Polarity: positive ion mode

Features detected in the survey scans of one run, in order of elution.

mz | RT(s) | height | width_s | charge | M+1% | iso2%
866.867 | 231 | 1.1e4 | 2 | - | - | -
866.670 | 231 | 8.5e3 | 3 | - | - | -
867.073 | 231 | 8.2e3 | 2 | - | - | -
648.681 | 231 | 8.0e3 | 2 | 3 | 112 | -
778.213 | 231 | 6.4e3 | 3 | - | - | -
778.416 | 232 | 9.0e3 | 3 | - | - | -
648.846 | 232 | 9.1e3 | 3 | 3 | 64 | -
689.855 | 232 | 5.8e3 | 2 | - | - | -
906.485 | 232 | 7.3e3 | 3 | 3 | 158 | -
805.428 | 233 | 7.2e3 | 2 | 3 | 121 | -
822.762 | 233 | 6.4e3 | 3 | - | - | -
818.412 | 233 | 6.2e3 | 2 | - | - | -
786.761 | 234 | 8.7e3 | 3 | - | - | -
786.422 | 234 | 1.4e4 | 3 | - | - | -
886.458 | 234 | 1.1e4 | 3 | 2 | 87 | -
943.503 | 234 | 1.1e4 | 2 | - | - | -
822.441 | 234 | 1.1e4 | 3 | - | - | -
943.303 | 234 | 9.6e3 | 2 | - | - | -
986.919 | 234 | 9.4e3 | 3 | - | - | -
943.702 | 234 | 8.9e3 | 3 | - | - | -
986.718 | 234 | 8.7e3 | 3 | - | - | -
943.911 | 234 | 7.9e3 | 3 | - | - | -
987.121 | 234 | 6.2e3 | 2 | - | - | -
969.517 | 234 | 6.1e3 | 2 | - | - | -
786.595 | 234 | 2.0e4 | 3 | - | - | -
822.430 | 234 | 8.9e3 | 3 | 2 | 53 | -
822.265 | 234 | 7.5e3 | 3 | 3 | 124 | -
886.204 | 234 | 7.2e3 | 2 | 2 | 173 | -
807.932 | 234 | 6.5e3 | 3 | - | - | -
986.515 | 234 | 5.7e3 | 3 | - | - | -
399.769 | 235 | 5.8e3 | 27 | - | - | -
751.368 | 235 | 7.7e3 | 4 | 3 | 145 | -
751.359 | 235 | 8.0e3 | 4 | 3 | 140 | -
784.930 | 235 | 7.6e3 | 1 | 2 | 89 | -
310.199 | 236 | 7.9e3 | 3 | - | - | -
785.938 | 236 | 5.9e3 | 2 | - | - | -
689.563 | 236 | 8.9e3 | 3 | - | - | -
679.692 | 236 | 8.8e3 | 3 | 3 | 84 | -
689.766 | 236 | 6.1e3 | 3 | - | - | -
815.426 | 236 | 5.9e3 | 2 | - | - | -
679.860 | 236 | 9.7e3 | 2 | - | - | -
815.624 | 236 | 7.1e3 | 2 | - | - | -
782.563 | 238 | 8.0e3 | 17 | - | - | -
488.281 | 238 | 5.8e3 | 2 | - | - | -
760.582 | 239 | 1.9e4 | 23 | - | - | -
956.639 | 239 | 6.5e3 | 3 | - | - | -
956.215 | 240 | 1.1e4 | 3 | - | - | -
956.508 | 240 | 9.6e3 | 4 | - | - | -
836.942 | 240 | 1.2e4 | 4 | - | - | -
956.358 | 240 | 1.2e4 | 3 | - | - | -
836.815 | 240 | 1.1e4 | 3 | - | - | -
837.060 | 240 | 9.1e3 | 4 | - | - | -
836.693 | 240 | 9.0e3 | 3 | 2 | 73 | -
956.072 | 240 | 8.9e3 | 3 | - | - | -
744.058 | 240 | 5.9e3 | 3 | - | - | -
235.053 | 240 | 1.0e4 | 9 | - | - | -
298.042 | 241 | 4.8e4 | 1 | - | - | -
241.978 | 241 | 2.7e4 | 3 | - | - | -
316.052 | 241 | 1.6e4 | 2 | - | - | -
188.917 | 241 | 1.4e4 | 2 | - | - | -
101.950 | 241 | 1.2e4 | 3 | - | - | -
331.109 | 241 | 8.5e3 | 8 | - | - | -
369.141 | 243 | 1.7e4 | 3 | 1 | 18 | -
923.903 | 243 | 5.9e3 | 3 | - | - | -
846.941 | 244 | 1.7e4 | 3 | 2 | 62 | -
846.779 | 244 | 1.4e4 | 2 | 3 | 146 | -
846.951 | 244 | 2.1e4 | 3 | - | - | -
560.261 | 244 | 9.6e3 | 3 | 1 | 29 | -
847.617 | 244 | 7.1e3 | 3 | - | - | -
591.290 | 244 | 6.5e3 | 2 | - | - | -
462.267 | 245 | 4.7e4 | 2 | 1 | 26 | -
554.244 | 245 | 4.5e4 | 3 | 1 | 23 | 8
480.275 | 245 | 1.3e4 | 3 | 1 | 26 | -
538.277 | 245 | 1.1e4 | 3 | 1 | 39 | -
782.560 | 245 | 6.2e3 | 7 | 1 | 51 | -
532.302 | 245 | 2.0e4 | 2 | 1 | 33 | -
968.697 | 245 | 1.2e4 | 3 | - | - | -
968.502 | 245 | 7.6e3 | 1 | 1 | 43 | -
532.307 | 245 | 1.9e4 | 2 | 1 | 35 | -
968.893 | 245 | 9.7e3 | 3 | - | - | -
969.098 | 245 | 7.4e3 | 3 | - | - | -
331.482 | 246 | 2.8e4 | 2 | - | - | -
577.264 | 246 | 2.0e4 | 2 | 1 | 30 | -
605.521 | 246 | 1.3e4 | 2 | - | - | -
192.117 | 246 | 7.9e3 | 2 | - | - | -
989.677 | 247 | 5.7e3 | 3 | 3 | 91 | -
255.945 | 247 | 9.0e3 | 2 | - | - | -
315.131 | 247 | 6.2e3 | 6 | - | - | -
296.116 | 248 | 9.2e3 | 3 | 1 | 24 | -
299.108 | 248 | 7.7e3 | 2 | - | - | -
347.158 | 249 | 6.3e3 | 3 | - | - | -
369.140 | 249 | 1.8e4 | 3 | 1 | 18 | -
375.231 | 250 | 5.7e3 | 2 | - | - | -
213.145 | 252 | 1.0e4 | 3 | - | - | -
471.182 | 253 | 3.1e4 | 2 | 1 | 20 | -
261.107 | 253 | 6.6e3 | 2 | - | - | -
266.170 | 254 | 5.8e3 | 3 | - | - | -
315.131 | 255 | 6.1e3 | 5 | - | - | -
502.295 | 255 | 9.8e3 | 2 | 1 | 32 | -
479.141 | 256 | 3.3e4 | 4 | 1 | 18 | 101
470.137 | 256 | 7.3e3 | 2 | - | - | -
88.020 | 256 | 6.0e3 | 3 | - | - | -
452.221 | 257 | 4.7e4 | 3 | 1 | 12 | -
190.065 | 257 | 3.8e4 | 2 | - | - | -
205.076 | 257 | 2.8e4 | 2 | - | - | -
180.079 | 257 | 2.4e4 | 2 | - | - | -
467.195 | 257 | 2.3e4 | 2 | 1 | 24 | 9
386.221 | 257 | 2.3e4 | 2 | 1 | 26 | -
473.203 | 257 | 1.8e4 | 3 | 1 | 27 | -
165.069 | 257 | 1.6e4 | 2 | - | - | -
206.080 | 257 | 1.6e4 | 2 | - | - | -
152.061 | 257 | 1.5e4 | 2 | - | - | -
191.070 | 257 | 1.3e4 | 3 | - | - | -
163.052 | 257 | 1.1e4 | 2 | - | - | -
178.064 | 257 | 9.3e3 | 2 | - | - | -
177.056 | 257 | 9.2e3 | 3 | - | - | -
431.908 | 257 | 8.0e3 | 2 | - | - | -
423.218 | 257 | 7.4e3 | 1 | 1 | 29 | -
179.071 | 257 | 6.2e3 | 3 | - | - | -
432.010 | 257 | 6.1e3 | 2 | - | - | -
192.074 | 257 | 1.6e4 | 3 | - | - | -
202.216 | 257 | 9.0e3 | 2 | - | - | -
195.150 | 257 | 7.0e3 | 3 | - | - | -
398.341 | 257 | 2.8e4 | 2 | 1 | 26 | -
290.074 | 258 | 9.2e3 | 5 | - | - | -
353.229 | 259 | 1.1e4 | 2 | 1 | 21 | -
369.194 | 259 | 6.3e3 | 3 | - | - | -
255.945 | 259 | 1.1e4 | 5 | - | - | -
262.236 | 260 | 1.4e4 | 2 | - | - | -
221.160 | 261 | 6.2e3 | 2 | - | - | -
488.294 | 263 | 4.6e4 | 2 | 1 | 26 | -
337.252 | 263 | 1.2e4 | 2 | 1 | 24 | -
448.305 | 263 | 9.4e3 | 2 | 1 | 30 | -
261.640 | 263 | 6.8e3 | 2 | - | - | -
243.628 | 263 | 8.9e3 | 2 | - | - | -
244.645 | 263 | 6.7e3 | 2 | - | - | -
414.298 | 263 | 4.5e4 | 3 | 1 | 25 | -
279.092 | 264 | 9.6e3 | 8 | 1 | 19 | -
279.089 | 264 | 9.1e3 | 3 | - | - | -
279.092 | 268 | 9.9e3 | 5 | - | - | -
538.248 | 269 | 2.5e4 | 3 | 1 | 26 | 8
522.278 | 269 | 6.2e3 | 4 | 1 | 38 | -
464.281 | 269 | 3.5e4 | 3 | 1 | 26 | 9
236.999 | 270 | 5.8e3 | 34 | - | - | -
165.046 | 270 | 6.2e3 | 57 | - | - | -
298.042 | 271 | 4.3e4 | 1 | - | - | -
279.090 | 271 | 4.1e4 | 2 | 1 | 22 | -
241.977 | 271 | 2.0e4 | 1 | - | - | -
188.918 | 271 | 1.5e4 | 1 | - | - | -
151.034 | 271 | 1.0e4 | 42 | - | - | -
273.953 | 271 | 8.4e3 | 4 | - | - | -
255.942 | 271 | 1.2e4 | 13 | - | - | -
469.231 | 273 | 1.3e4 | 3 | 1 | 26 | -
447.250 | 273 | 6.1e3 | 3 | 1 | 33 | -
557.218 | 274 | 1.1e4 | 3 | 1 | 25 | -
464.281 | 275 | 1.9e4 | 3 | 1 | 27 | 9
538.249 | 275 | 1.3e4 | 3 | 1 | 30 | -
272.933 | 276 | 8.6e3 | 11 | - | - | -
255.942 | 276 | 1.1e4 | 4 | - | - | -
287.170 | 276 | 7.2e3 | 3 | - | - | -
516.310 | 277 | 1.5e4 | 2 | 1 | 35 | -
367.134 | 278 | 6.4e3 | 2 | - | - | -
250.177 | 278 | 1.1e4 | 7 | 1 | 16 | -
130.966 | 279 | 2.9e4 | 179 | - | - | -
255.945 | 280 | 1.2e4 | 10 | - | - | -
271.188 | 282 | 1.1e4 | 2 | - | - | -
272.936 | 282 | 8.1e3 | 4 | - | - | -
259.120 | 283 | 8.6e3 | 3 | - | - | -
292.150 | 284 | 2.1e4 | 3 | - | - | -
583.251 | 284 | 5.8e3 | 3 | 1 | 40 | -
236.999 | 285 | 5.7e3 | 5 | - | - | -
112.978 | 287 | 1.6e4 | 187 | - | - | -
272.933 | 288 | 8.7e3 | 12 | - | - | -
208.943 | 288 | 6.5e3 | 177 | - | - | -
255.942 | 289 | 1.2e4 | 9 | - | - | -
353.156 | 290 | 1.3e4 | 3 | 1 | 17 | -
255.945 | 290 | 1.2e4 | 4 | - | - | -
355.261 | 290 | 1.0e4 | 3 | 1 | 28 | -
633.250 | 290 | 9.9e3 | 3 | - | - | -
134.117 | 293 | 5.8e3 | 114 | - | - | -
299.183 | 294 | 3.2e4 | 3 | 1 | 13 | -
244.638 | 294 | 2.0e4 | 3 | - | - | -
414.507 | 294 | 1.0e4 | 2 | - | - | -
253.642 | 294 | 9.6e3 | 3 | 2 | 24 | -
235.630 | 294 | 7.0e3 | 3 | - | - | -
339.266 | 294 | 6.9e3 | 3 | - | - | -
256.145 | 294 | 5.8e3 | 3 | 2 | 27 | -
488.267 | 294 | 3.8e4 | 3 | 1 | 22 | 5
472.299 | 294 | 3.2e4 | 3 | 1 | 26 | 6
432.309 | 294 | 2.4e4 | 3 | 1 | 26 | -
265.153 | 294 | 9.8e3 | 3 | 2 | 32 | -
489.267 | 294 | 7.6e3 | 3 | 1 | 24 | -
235.633 | 294 | 6.7e3 | 2 | - | - | -
230.246 | 295 | 4.6e4 | 2 | 1 | 15 | -
491.233 | 295 | 7.3e3 | 3 | - | - | -
128.018 | 297 | 1.1e4 | 135 | - | - | -
288.287 | 298 | 1.0e4 | 2 | - | - | -
245.077 | 299 | 7.7e3 | 3 | - | - | -
385.304 | 299 | 6.0e3 | 2 | - | - | -
255.945 | 300 | 1.2e4 | 4 | - | - | -
265.153 | 300 | 6.7e3 | 2 | 2 | 42 | -
298.042 | 301 | 3.9e4 | 2 | - | - | -
362.887 | 301 | 3.1e4 | 3 | - | - | -
88.951 | 301 | 2.1e4 | 2 | - | - | -
188.919 | 301 | 1.5e4 | 1 | - | - | -
318.877 | 301 | 1.3e4 | 2 | - | - | -
231.907 | 301 | 8.9e3 | 145 | - | - | -
273.951 | 301 | 7.1e3 | 5 | - | - | -
488.267 | 301 | 2.5e4 | 3 | 1 | 23 | -
432.309 | 301 | 2.1e4 | 3 | 1 | 27 | -
472.299 | 301 | 2.0e4 | 3 | 1 | 26 | -
167.013 | 301 | 1.8e4 | 111 | - | - | -
158.961 | 301 | 1.1e4 | 155 | - | - | -
272.260 | 301 | 8.9e3 | 3 | - | - | -
254.246 | 301 | 6.7e3 | 2 | - | - | -
255.945 | 302 | 1.2e4 | 2 | - | - | -
126.992 | 302 | 5.7e3 | 6 | - | - | -
239.966 | 302 | 9.1e3 | 142 | - | - | -
239.969 | 304 | 8.7e3 | 3 | - | - | -
288.291 | 305 | 4.0e4 | 2 | 1 | 18 | -
272.936 | 306 | 9.3e3 | 4 | - | - | -
535.205 | 306 | 4.5e4 | 3 | 1 | 21 | 99
318.107 | 306 | 1.4e4 | 4 | 1 | 17 | 49
184.002 | 306 | 1.3e4 | 200 | - | - | -
318.104 | 307 | 1.4e4 | 4 | 1 | 16 | -
254.249 | 308 | 5.0e4 | 2 | - | - | -
97.991 | 309 | 4.5e4 | 208 | - | - | -
214.252 | 309 | 2.5e4 | 3 | - | - | -
272.933 | 309 | 9.5e3 | 8 | - | - | -
255.942 | 310 | 1.3e4 | 5 | - | - | -
348.990 | 310 | 7.9e3 | 3 | - | - | -
647.269 | 310 | 7.2e3 | 3 | 1 | 33 | -
475.242 | 310 | 6.1e3 | 3 | 1 | 27 | -
350.986 | 310 | 7.6e3 | 4 | - | - | -
185.114 | 310 | 7.0e3 | 103 | - | - | -
272.936 | 311 | 9.4e3 | 2 | - | - | -
327.177 | 311 | 1.1e4 | 3 | 1 | 14 | -
239.966 | 312 | 9.3e3 | 25 | - | - | -
142.976 | 312 | 3.6e4 | 208 | - | - | -
230.246 | 312 | 2.7e4 | 3 | 1 | 15 | -
82.014 | 312 | 6.8e3 | 218 | - | - | -
228.270 | 312 | 6.5e3 | 2 | - | - | -
344.281 | 313 | 8.4e3 | 3 | - | - | -
218.151 | 313 | 5.8e3 | 5 | - | - | -
272.933 | 314 | 9.1e3 | 3 | - | - | -
255.945 | 316 | 1.2e4 | 11 | - | - | -
238.216 | 316 | 6.5e3 | 2 | 1 | 15 | -
272.936 | 317 | 8.5e3 | 4 | - | - | -
298.274 | 319 | 8.8e3 | 3 | 1 | 25 | -
174.127 | 319 | 1.6e4 | 3 | 1 | 12 | -
388.322 | 319 | 1.0e4 | 2 | 1 | 14 | -
324.235 | 320 | 1.4e4 | 3 | 1 | 22 | -
168.029 | 321 | 7.9e3 | 5 | - | - | -
301.131 | 321 | 8.1e3 | 2 | - | - | -
255.945 | 323 | 1.2e4 | 22 | - | - | -
272.936 | 323 | 8.8e3 | 4 | - | - | -
286.272 | 323 | 9.8e3 | 3 | - | - | -
358.293 | 324 | 1.4e4 | 3 | 1 | 22 | -
61.008 | 324 | 8.5e3 | 128 | - | - | -
437.193 | 325 | 2.3e4 | 3 | 1 | 23 | -
415.209 | 325 | 7.7e3 | 4 | 1 | 26 | -
453.166 | 325 | 7.3e3 | 4 | - | - | -
198.185 | 325 | 4.4e4 | 237 | - | - | -
268.264 | 325 | 1.7e4 | 2 | 1 | 21 | -
429.367 | 326 | 2.6e4 | 3 | 1 | 23 | -
346.198 | 326 | 2.1e4 | 3 | 1 | 19 | -
238.109 | 327 | 2.3e4 | 3 | 2 | 22 | -
459.463 | 327 | 2.2e4 | 2 | 1 | 6 | -
307.129 | 327 | 6.3e3 | 3 | - | - | -
325.137 | 327 | 5.7e3 | 3 | 1 | 20 | -
255.942 | 327 | 1.1e4 | 2 | - | - | -
159.077 | 327 | 6.7e3 | 3 | - | - | -
301.131 | 328 | 7.2e3 | 3 | 1 | 21 | -
370.292 | 328 | 6.3e3 | 3 | - | - | -
168.029 | 329 | 5.7e3 | 3 | - | - | -
302.305 | 329 | 4.2e4 | 3 | 1 | 19 | 2
337.234 | 329 | 8.9e3 | 6 | - | - | -
468.308 | 330 | 3.0e4 | 3 | 1 | 20 | -
293.208 | 330 | 6.4e3 | 6 | 1 | 20 | -
225.090 | 330 | 1.2e4 | 4 | - | - | -
253.633 | 330 | 8.0e3 | 2 | 2 | 22 | -
457.229 | 330 | 1.5e4 | 3 | 1 | 26 | -
279.094 | 331 | 5.0e4 | 1 | 1 | 7 | -
298.043 | 331 | 3.5e4 | 1 | - | - | -
362.886 | 331 | 2.6e4 | 2 | - | - | -
88.951 | 331 | 2.2e4 | 1 | - | - | -
318.875 | 331 | 1.3e4 | 2 | - | - | -
188.917 | 331 | 1.2e4 | 2 | - | - | -
81.521 | 331 | 2.4e4 | 120 | - | - | -
539.208 | 331 | 1.4e4 | 3 | - | - | -
151.035 | 331 | 5.7e3 | 28 | - | - | -
318.300 | 331 | 2.8e4 | 3 | 1 | 19 | -
158.027 | 331 | 2.8e4 | 224 | - | - | -
272.933 | 332 | 8.7e3 | 8 | - | - | -
272.200 | 333 | 3.1e4 | 3 | 1 | 17 | -
369.348 | 333 | 1.1e4 | 6 | 1 | 27 | -
256.168 | 333 | 8.5e3 | 3 | - | - | -
459.376 | 333 | 7.3e3 | 4 | 1 | 33 | -
141.000 | 333 | 1.1e4 | 114 | - | - | -
518.321 | 334 | 7.7e3 | 3 | 1 | 29 | -
492.306 | 334 | 8.6e3 | 7 | 1 | 35 | -
455.382 | 335 | 1.1e4 | 3 | 1 | 28 | -
426.260 | 336 | 9.9e3 | 3 | 1 | 23 | -
175.132 | 336 | 7.9e3 | 3 | - | - | -
382.315 | 337 | 1.6e4 | 3 | 1 | 23 | -
149.059 | 337 | 9.7e3 | 3 | - | - | -
321.130 | 337 | 6.8e3 | 3 | 1 | 20 | -
490.291 | 337 | 3.2e4 | 3 | 1 | 21 | -
552.260 | 337 | 1.8e4 | 3 | - | - | -
468.530 | 337 | 1.8e4 | 2 | - | - | -
262.637 | 337 | 1.3e4 | 3 | - | - | -
569.248 | 337 | 6.6e3 | 3 | 1 | 23 | -
295.607 | 338 | 1.1e4 | 3 | 2 | 26 | -
263.201 | 338 | 3.7e4 | 3 | 1 | 16 | -
540.301 | 340 | 7.8e3 | 3 | 1 | 26 | -
228.270 | 340 | 3.3e4 | 3 | 1 | 16 | -
278.641 | 340 | 2.5e4 | 3 | 1 | 7 | -
540.306 | 340 | 6.8e3 | 3 | 1 | 30 | -
542.321 | 341 | 1.3e4 | 3 | 1 | 30 | 11
266.284 | 342 | 8.6e3 | 3 | 1 | 21 | -
264.268 | 342 | 8.2e3 | 3 | - | - | -
284.292 | 342 | 2.4e4 | 3 | - | - | -
322.270 | 342 | 2.1e4 | 3 | - | - | -
252.269 | 342 | 1.1e4 | 3 | 1 | 21 | -
255.942 | 343 | 1.0e4 | 8 | - | - | -
149.060 | 344 | 2.1e4 | 3 | 1 | 11 | -
255.945 | 344 | 1.1e4 | 8 | - | - | -
272.936 | 345 | 7.7e3 | 5 | - | - | -
118.065 | 345 | 1.6e4 | 113 | 1 | 12 | -
416.335 | 345 | 1.5e4 | 3 | 1 | 24 | -
512.334 | 346 | 6.5e3 | 3 | 1 | 22 | -
454.327 | 346 | 1.1e4 | 3 | 1 | 29 | -
396.298 | 346 | 1.1e4 | 3 | 1 | 28 | -
272.933 | 346 | 7.3e3 | 3 | - | - | -
374.314 | 346 | 3.5e4 | 3 | 1 | 24 | 4
242.285 | 346 | 1.6e4 | 3 | - | - | -
452.276 | 346 | 4.0e4 | 3 | 1 | 22 | -
410.265 | 346 | 1.3e4 | 3 | 1 | 23 | -
325.198 | 346 | 6.1e3 | 3 | - | - | -
447.179 | 347 | 5.8e3 | 4 | - | - | -
398.316 | 347 | 7.3e3 | 3 | 1 | 30 | -
275.644 | 348 | 1.3e4 | 11 | - | - | -
494.727 | 348 | 1.3e4 | 4 | - | - | -
513.295 | 348 | 9.5e3 | 4 | 2 | 50 | -
578.276 | 348 | 3.6e4 | 9 | 1 | 27 | 7
308.615 | 348 | 2.0e4 | 10 | 2 | 34 | -
258.650 | 348 | 1.5e4 | 2 | 2 | 41 | -
595.265 | 348 | 1.3e4 | 9 | 1 | 26 | -
579.277 | 348 | 9.9e3 | 2 | 1 | 24 | -
476.311 | 348 | 9.6e3 | 10 | 1 | 25 | -
300.627 | 348 | 8.1e3 | 10 | 1 | 28 | -
317.110 | 348 | 5.7e3 | 9 | - | - | -
304.300 | 348 | 1.4e4 | 3 | 1 | 23 | -
466.330 | 348 | 7.2e3 | 3 | 1 | 24 | -
258.278 | 349 | 8.9e3 | 3 | 1 | 19 | -
432.420 | 349 | 8.5e3 | 3 | 1 | 34 | -
272.936 | 349 | 7.0e3 | 2 | - | - | -
260.638 | 349 | 9.8e3 | 2 | - | - | -
502.292 | 349 | 9.0e3 | 8 | - | - | -
482.324 | 350 | 4.2e4 | 3 | 1 | 23 | 4
277.236 | 350 | 1.5e4 | 3 | - | - | -
322.295 | 350 | 1.3e4 | 3 | - | - | -
151.096 | 350 | 6.2e3 | 1 | - | - | -
321.261 | 351 | 1.6e4 | 3 | - | - | -
256.263 | 351 | 1.3e4 | 2 | 1 | 17 | -
343.245 | 351 | 3.2e4 | 3 | 1 | 19 | -
325.196 | 351 | 6.5e3 | 3 | - | - | -
284.295 | 352 | 1.6e4 | 3 | 1 | 20 | -
511.155 | 352 | 1.2e4 | 3 | 1 | 22 | -
272.933 | 352 | 6.6e3 | 1 | - | - | -
527.131 | 352 | 6.0e3 | 4 | 1 | 30 | -
255.942 | 352 | 8.5e3 | 2 | - | - | -
415.352 | 352 | 1.1e4 | 3 | 1 | 28 | -
279.233 | 353 | 1.7e4 | 4 | - | - | -
337.272 | 353 | 1.3e4 | 3 | 1 | 27 | -
355.210 | 353 | 6.0e3 | 2 | - | - | -
478.293 | 353 | 2.8e4 | 3 | 1 | 22 | -
258.650 | 353 | 1.2e4 | 5 | - | - | -
391.243 | 353 | 6.9e3 | 7 | 1 | 23 | -
532.276 | 354 | 6.8e3 | 9 | 1 | 24 | -
568.336 | 354 | 1.0e4 | 3 | 1 | 30 | -
457.230 | 354 | 7.2e3 | 4 | 1 | 24 | -
296.293 | 354 | 5.9e3 | 3 | - | - | -
520.570 | 354 | 3.0e4 | 3 | 1 | 5 | -
604.290 | 354 | 2.3e4 | 3 | 1 | 30 | -
184.073 | 354 | 1.7e4 | 3 | - | - | -
271.656 | 354 | 1.4e4 | 3 | 2 | 39 | -
321.623 | 354 | 1.4e4 | 3 | 2 | 37 | -
240.099 | 354 | 1.3e4 | 4 | - | - | -
526.304 | 354 | 1.3e4 | 3 | 2 | 48 | -
621.281 | 354 | 8.9e3 | 3 | 1 | 29 | -
319.194 | 355 | 1.1e4 | 3 | 1 | 20 | -
566.318 | 355 | 6.4e3 | 2 | - | - | -
313.636 | 355 | 6.1e3 | 3 | 1 | 23 | -
544.339 | 355 | 4.8e4 | 3 | - | - | -
584.370 | 355 | 5.7e3 | 3 | 1 | 28 | -
291.196 | 355 | 1.3e4 | 3 | - | - | -
291.646 | 355 | 1.1e4 | 4 | 2 | 34 | -
442.352 | 355 | 7.2e3 | 4 | 1 | 29 | -
440.275 | 356 | 1.1e4 | 3 | 1 | 20 | -
